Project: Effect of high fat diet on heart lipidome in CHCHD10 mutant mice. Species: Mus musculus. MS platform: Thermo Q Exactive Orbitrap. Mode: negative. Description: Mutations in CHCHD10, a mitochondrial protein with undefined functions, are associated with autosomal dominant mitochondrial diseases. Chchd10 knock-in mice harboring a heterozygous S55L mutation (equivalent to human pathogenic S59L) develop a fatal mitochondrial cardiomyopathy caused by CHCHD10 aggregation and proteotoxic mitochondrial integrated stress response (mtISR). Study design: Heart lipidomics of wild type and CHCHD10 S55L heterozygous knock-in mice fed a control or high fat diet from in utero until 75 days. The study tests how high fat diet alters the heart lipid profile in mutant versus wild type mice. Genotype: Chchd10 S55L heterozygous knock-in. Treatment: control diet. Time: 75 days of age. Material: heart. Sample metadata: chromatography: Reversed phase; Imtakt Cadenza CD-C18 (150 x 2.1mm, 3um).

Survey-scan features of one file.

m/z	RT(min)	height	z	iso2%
832.462	22.65	4.0e5	-	-
1432.938	22.65	1.3e5	-	-
849.469	22.65	1.2e5	1	-
1460.966	22.65	6.4e4	-	-
736.486	22.67	5.0e5	2	-
1409.956	22.67	1.6e5	1	-
748.486	22.67	1.1e5	2	-
368.749	22.67	8.5e4	-	-
1166.993	22.67	7.6e4	-	-
1032.802	22.67	6.5e4	-	-
720.651	22.69	1.3e5	-	-
1476.176	22.69	1.1e5	-	-
1429.956	22.69	9.3e4	-	-
368.498	22.69	9.1e4	2	-
726.661	22.69	6.8e4	-	-
756.671	22.69	6.1e4	-	-
858.479	22.71	6.3e4	-	-
1154.828	22.71	6.1e4	-	-
648.627	22.73	2.1e5	1	-
1474.131	22.73	1.7e5	-	-
831.817	22.73	1.1e5	1	-
293.176	22.75	4.8e5	-	-
684.606	22.75	3.7e5	1	35
1461.980	22.75	3.0e5	1	49
1039.795	22.75	3.0e5	1	40
1371.932	22.75	1.6e5	1	-
678.640	22.75	1.5e5	1	-
1550.000	22.75	1.2e5	1	-
776.432	22.75	8.2e4	-	-
762.622	22.75	7.4e4	-	-
749.493	22.75	7.1e4	2	-
1013.778	22.77	2.1e5	1	-
473.282	22.77	2.0e5	-	-
652.625	22.77	1.6e5	1	-
689.005	22.77	1.5e5	-	-
581.526	22.77	1.2e5	-	-
1534.938	22.79	5.7e4	1	-
362.498	22.81	2.7e5	-	-
236.105	22.81	1.3e5	-	-
481.332	22.81	1.1e5	-	-
711.478	22.81	8.2e4	2	-
1166.991	22.81	7.6e4	-	-
479.161	22.81	4.6e4	-	-
1449.735	22.83	2.6e5	-	-
362.749	22.83	2.3e5	-	-
1451.447	22.83	1.2e5	1	-
1449.573	22.83	1.1e5	-	-
696.992	22.83	1.1e5	-	-
362.623	22.83	6.6e4	-	-
707.049	22.83	5.5e4	-	-
610.561	22.83	5.4e4	-	-
821.564	22.83	4.9e4	-	-
1481.978	22.85	1.4e5	-	-
1448.564	22.85	7.1e4	-	-
1065.994	22.85	6.6e4	-	-
481.162	22.85	5.9e4	-	-
699.617	22.85	4.7e4	-	-
833.473	22.87	2.6e5	1	18
1450.221	22.87	2.0e5	1	-
1450.273	22.87	9.2e4	-	-
779.581	22.87	5.8e4	-	-
851.482	22.87	5.5e4	-	-
1450.130	22.89	3.8e5	-	-
1455.976	22.89	2.7e5	1	-
737.493	22.89	1.8e5	2	-
294.179	22.89	1.1e5	-	-
407.282	22.89	8.4e4	-	-
474.286	22.89	7.4e4	-	-
780.583	22.89	4.7e4	-	-
1527.011	22.91	6.1e5	1	-
708.651	22.91	5.0e5	1	14
801.807	22.91	2.5e5	1	16
690.005	22.91	2.4e5	-	-
697.654	22.91	2.3e5	1	-
1411.963	22.91	1.7e5	1	-
453.287	22.91	1.4e5	-	-
1448.152	22.91	8.2e4	1	-
1549.907	22.91	7.7e4	-	-
1490.946	22.91	7.6e4	-	-
1488.929	22.91	7.6e4	-	-
917.890	22.91	6.9e4	1	-
297.243	22.91	6.2e4	-	-
505.332	22.91	5.6e4	-	-
1367.979	22.91	5.4e4	-	-
1448.113	22.91	5.1e4	-	-
369.253	22.91	4.9e4	-	-
582.530	22.91	4.7e4	-	-
1464.997	22.93	5.1e5	-	-
740.677	22.93	1.2e5	1	-
725.642	22.93	6.5e4	-	-
1539.948	22.93	5.3e4	1	-
333.263	22.93	5.1e4	-	-
367.264	22.93	4.7e4	-	-
1431.973	22.94	1.4e5	1	-
815.823	22.94	4.9e4	-	-
666.640	22.94	4.6e4	-	-
451.291	22.96	5.9e4	-	-
1552.016	22.96	5.7e4	-	-
1463.995	22.98	5.7e5	-	-
1407.971	22.98	4.8e5	1	-
1373.950	22.98	2.6e5	1	-
1550.907	22.98	6.2e4	1	-
873.863	22.98	6.1e4	1	-
1490.015	22.98	5.9e4	1	-
1457.984	23.00	3.6e5	1	-
1198.877	23.00	3.2e5	1	43
1433.986	23.00	3.0e5	1	-
1529.024	23.00	2.2e5	-	-
1224.893	23.00	2.0e5	1	-
363.002	23.00	1.7e5	2	-
1452.234	23.00	1.4e5	1	-
363.253	23.00	1.4e5	-	-
1452.845	23.00	1.3e5	3	-
1452.753	23.00	1.0e5	2	-
1489.938	23.00	8.7e4	-	-
459.327	23.00	7.9e4	-	-
1121.719	23.00	6.6e4	-	-
712.988	23.00	6.5e4	-	-
1453.293	23.00	5.5e4	-	-
363.127	23.00	4.9e4	-	-
1427.167	23.00	4.6e4	-	-
725.996	23.02	2.8e5	2	-
289.057	23.02	5.4e4	-	-
299.259	23.02	4.6e4	-	-
854.591	23.04	1.9e5	-	-
767.542	23.04	1.6e5	-	-
804.577	23.04	1.5e5	1	-
878.591	23.04	1.3e5	1	-
746.514	23.04	1.1e5	1	-
772.528	23.04	5.7e4	-	-
693.651	23.04	5.5e4	-	-
744.554	23.04	5.4e4	-	-
764.523	23.04	4.9e4	-	-
778.561	23.04	4.6e4	-	-
830.592	23.06	2.2e5	1	-
791.543	23.06	1.2e5	-	-
738.502	23.06	8.0e4	1	-
1226.904	23.06	6.9e4	-	-
856.605	23.06	5.8e4	-	-
1483.999	23.08	2.4e5	1	-
784.703	23.08	4.8e4	-	-
793.615	23.08	4.5e4	-	-
1413.982	23.10	1.6e5	1	-
722.667	23.10	1.3e5	1	-
710.667	23.10	5.3e4	-	-
379.269	23.12	5.0e5	1	-
1439.997	23.12	4.1e5	1	-
1466.005	23.12	4.0e5	1	-
1459.998	23.12	2.6e5	1	-
794.622	23.12	2.0e5	1	22
1530.036	23.12	1.3e5	-	-
1536.967	23.12	8.2e4	1	-
1242.906	23.12	6.4e4	1	58
754.693	23.12	4.7e4	-	-
1387.968	23.12	4.5e4	1	-
1409.984	23.14	2.8e5	1	48
680.655	23.14	6.2e4	1	-
959.939	23.14	4.7e4	1	-
1375.963	23.16	2.2e5	1	-
1100.826	23.16	7.6e4	1	41
1493.039	23.16	5.1e4	-	-
843.854	23.18	1.5e5	1	22
1453.817	23.18	7.7e4	-	-
1531.041	23.18	7.4e4	-	-
1436.002	23.20	3.3e5	1	-
1076.827	23.22	8.8e4	1	-
1492.034	23.22	5.0e4	-	-
1486.012	23.24	1.7e5	1	46
915.913	23.24	5.5e4	1	-
768.709	23.26	8.0e4	1	-
1506.037	23.28	4.1e5	1	-
1226.910	23.28	1.4e5	1	43
1415.997	23.28	1.1e5	1	-
724.683	23.28	6.8e4	1	-
636.879	23.28	6.5e4	-	-
601.896	23.28	5.5e4	-	-
1532.054	23.28	5.3e4	-	-
313.165	23.28	4.6e4	-	-
1442.012	23.30	2.0e5	1	41
1462.014	23.30	1.3e5	1	-
1538.986	23.30	5.8e4	1	-
1534.954	23.30	5.6e4	-	-
846.756	23.32	4.6e4	-	-
1438.016	23.34	2.0e5	1	-
1052.828	23.34	1.3e5	1	-
1469.032	23.34	1.3e5	-	-
1413.006	23.34	8.4e4	-	-
265.148	23.36	1.5e5	1	-
633.886	23.36	1.2e5	-	-
881.477	23.36	7.8e4	1	-
1494.043	23.36	5.2e4	1	-
497.168	23.36	4.6e4	-	-
1377.979	23.38	1.0e5	1	29
1434.019	23.38	5.2e4	-	-
327.181	23.38	4.5e4	-	-
603.893	23.40	5.2e4	-	-
600.897	23.40	4.6e4	-	-
297.153	23.42	2.6e5	-	-
634.882	23.42	1.9e5	1	-
885.902	23.42	9.6e4	1	23
1483.043	23.46	5.0e5	1	-
1508.054	23.46	1.8e5	1	-
1418.013	23.46	1.0e5	1	30
1445.029	23.46	5.3e4	-	-
1470.039	23.48	4.8e4	1	-
1054.843	23.52	8.2e4	1	25
796.741	23.52	7.1e4	1	-
862.686	23.54	1.6e5	1	27
752.715	23.54	5.8e4	1	-
298.157	23.54	4.7e4	-	-
1433.028	23.58	2.8e5	1	11
1459.047	23.62	5.1e5	1	-
340.204	23.62	1.3e5	1	-
1510.070	23.62	8.2e4	1	-
848.773	23.62	6.5e4	1	-
874.789	23.62	6.4e4	1	-
927.949	23.64	6.7e4	1	-
1485.062	23.66	1.3e5	1	-
339.200	23.68	5.7e5	-	-
248.922	23.72	4.7e4	-	-
1461.064	23.84	1.1e5	1	19
1418.106	23.86	7.4e4	1	57
969.996	23.86	5.2e4	1	23
766.541	23.88	3.0e5	1	-
790.541	23.88	2.4e5	-	-
742.541	23.88	1.5e5	1	-
832.608	23.88	1.4e5	-	-
1466.974	23.88	1.2e5	-	-
792.555	23.88	9.5e4	1	-
855.597	23.88	7.0e4	-	-
774.545	23.88	6.7e4	-	-
928.836	23.88	5.3e4	1	-
878.593	23.88	5.1e4	-	-
902.820	23.90	1.0e5	1	-
876.805	23.90	6.3e4	1	-
956.867	24.12	4.5e4	1	-
802.562	24.16	2.0e5	1	-
828.578	24.16	1.8e5	-	-
1486.166	24.16	1.7e5	1	61
746.515	24.16	1.5e5	-	-
885.552	24.16	1.5e5	1	-
887.567	24.16	1.4e5	1	-
764.525	24.16	1.3e5	1	-
747.519	24.16	1.3e5	1	30
738.509	24.16	1.0e5	-	-
878.594	24.16	9.3e4	-	-
930.852	24.16	8.7e4	1	-
855.596	24.16	7.9e4	-	-
904.836	24.16	7.7e4	1	26
772.530	24.16	7.5e4	1	-
805.582	24.16	6.3e4	-	-
788.523	24.16	6.1e4	-	-
762.509	24.16	5.4e4	-	-
740.524	24.16	5.1e4	-	-
733.050	24.24	6.0e4	-	-
828.578	24.28	5.5e4	-	-
746.515	24.38	1.6e5	1	-
804.578	24.38	1.4e5	1	-
878.594	24.38	1.2e5	1	-
764.525	24.38	9.6e4	1	-
887.567	24.38	8.6e4	-	-
772.530	24.38	7.8e4	1	-
748.527	24.38	7.6e4	-	-
855.596	24.38	7.1e4	-	-
740.525	24.38	7.0e4	-	-
714.510	24.38	6.4e4	-	-
932.867	24.44	5.8e4	1	-
958.883	24.44	4.7e4	1	35
1554.230	24.46	5.1e4	1	-
255.823	24.48	5.9e4	-	-
746.515	24.50	1.1e5	-	-
734.049	24.50	6.9e4	-	-
878.593	24.50	6.4e4	-	-
735.045	24.52	1.3e5	1	39
257.820	24.58	6.7e4	-	-
764.525	24.62	5.8e4	-	-
377.273	24.88	8.0e4	1	-
1325.117	25.02	4.7e4	1	-
410.163	25.18	1.3e5	-	-
396.147	25.20	1.3e5	-	-
382.131	25.20	4.7e4	-	-
424.178	25.32	9.0e4	-	-
494.107	25.39	2.3e5	1	47
271.055	25.41	1.1e5	1	-
492.110	25.47	2.0e5	1	-
1190.065	25.53	1.0e5	1	47
1258.127	25.88	2.8e5	1	49
269.044	26.19	4.9e4	-	-
1326.189	26.25	9.1e4	1	64
379.157	26.38	8.5e4	-	-
407.188	26.59	6.3e4	-	-
393.173	26.86	8.1e4	-	-
361.164	26.86	4.6e4	-	-
316.910	27.28	5.6e4	-	-
384.898	27.30	4.5e4	-	-
299.920	27.34	6.1e4	-	-
254.065	27.36	1.0e5	1	-
387.115	27.36	6.8e4	-	-
390.040	27.36	6.3e4	-	-
554.892	27.36	5.8e4	-	-
322.053	27.36	4.7e4	-	-
486.904	27.36	4.6e4	-	-
605.890	27.38	2.9e5	1	-
537.902	27.38	2.8e5	1	-
469.914	27.38	2.0e5	-	-
333.939	27.38	1.6e5	-	-
401.926	27.38	1.4e5	-	-
435.895	27.38	9.1e4	-	-
367.907	27.38	8.8e4	-	-
442.895	27.38	7.9e4	-	-
503.882	27.38	7.9e4	-	-
526.015	27.38	7.5e4	1	-
458.028	27.38	7.5e4	-	-
595.861	27.38	7.2e4	-	-
661.991	27.38	7.1e4	-	-
622.879	27.38	6.7e4	-	-
663.849	27.38	6.3e4	-	-
265.951	27.38	6.2e4	-	-
731.835	27.38	5.7e4	-	-
594.003	27.38	5.5e4	-	-
797.966	27.38	5.2e4	-	-
527.873	27.38	5.0e4	-	-
690.867	27.38	4.9e4	-	-
860.850	27.40	2.5e5	1	-
673.878	27.40	2.2e5	-	-
249.978	27.40	1.9e5	-	-
741.865	27.40	1.7e5	-	-
928.837	27.40	1.7e5	-	-
510.882	27.40	1.4e5	-	-
578.870	27.40	1.3e5	-	-
809.851	27.40	1.3e5	-	-
646.858	27.40	1.2e5	-	-
714.845	27.40	1.2e5	-	-
877.838	27.40	1.1e5	-	-
439.889	27.40	1.0e5	-	-
643.852	27.40	1.0e5	-	-
782.834	27.40	9.6e4	-	-
575.864	27.40	8.6e4	-	-
371.901	27.40	8.4e4	-	-
706.941	27.40	7.9e4	1	32
850.821	27.40	7.5e4	-	-
1064.813	27.40	7.4e4	-	-
711.839	27.40	7.3e4	-	-
306.920	27.40	6.1e4	-	-
729.978	27.40	6.1e4	-	-
374.907	27.40	5.9e4	-	-
918.809	27.40	5.8e4	-	-
571.870	27.40	5.5e4	-	-
238.932	27.40	5.4e4	-	-
639.858	27.40	4.7e4	-	-
580.867	27.40	4.7e4	-	-
986.798	27.40	4.6e4	-	-
724.874	27.42	6.0e5	1	5
792.862	27.42	4.1e5	1	7
235.926	27.42	2.0e5	1	-
876.824	27.42	1.7e5	-	-
944.812	27.42	1.4e5	1	-
507.876	27.42	1.1e5	-	-
996.825	27.42	1.0e5	-	-
514.894	27.42	9.7e4	-	-
621.864	27.42	9.3e4	-	-
582.882	27.42	8.9e4	-	-
553.876	27.42	8.7e4	-	-
1012.799	27.42	8.1e4	1	-
757.838	27.42	7.3e4	-	-
650.869	27.42	6.3e4	-	-
825.826	27.42	6.1e4	-	-
1080.787	27.42	6.1e4	1	-
718.856	27.42	5.8e4	-	-
594.843	27.42	5.1e4	-	-
779.827	27.42	5.0e4	-	-
753.827	27.42	4.6e4	-	-
786.845	27.42	4.6e4	1	-
485.888	27.42	4.6e4	-	-
604.873	27.45	4.9e5	-	-
672.861	27.45	4.2e5	-	-
536.885	27.45	4.1e5	-	-
740.848	27.45	3.4e5	-	-
808.836	27.45	2.7e5	-	-
468.897	27.45	2.6e5	1	8
400.910	27.45	1.3e5	-	-
620.847	27.45	1.1e5	-	-
688.835	27.45	1.0e5	-	-
756.822	27.45	1.0e5	-	-
824.809	27.45	9.1e4	-	-
689.851	27.45	7.9e4	-	-
892.800	27.45	6.4e4	1	-
378.919	27.45	6.2e4	-	-
960.787	27.45	5.5e4	-	-
446.907	27.45	5.3e4	-	-
617.852	27.45	5.0e4	-	-
549.865	27.45	4.9e4	-	-
662.833	27.45	4.6e4	-	-
332.922	27.47	9.3e4	-	-
552.859	27.47	7.7e4	-	-
798.812	27.47	6.6e4	-	-
766.862	27.47	6.5e4	-	-
698.874	27.47	6.0e4	-	-
866.801	27.47	5.9e4	-	-
834.849	27.47	5.7e4	-	-
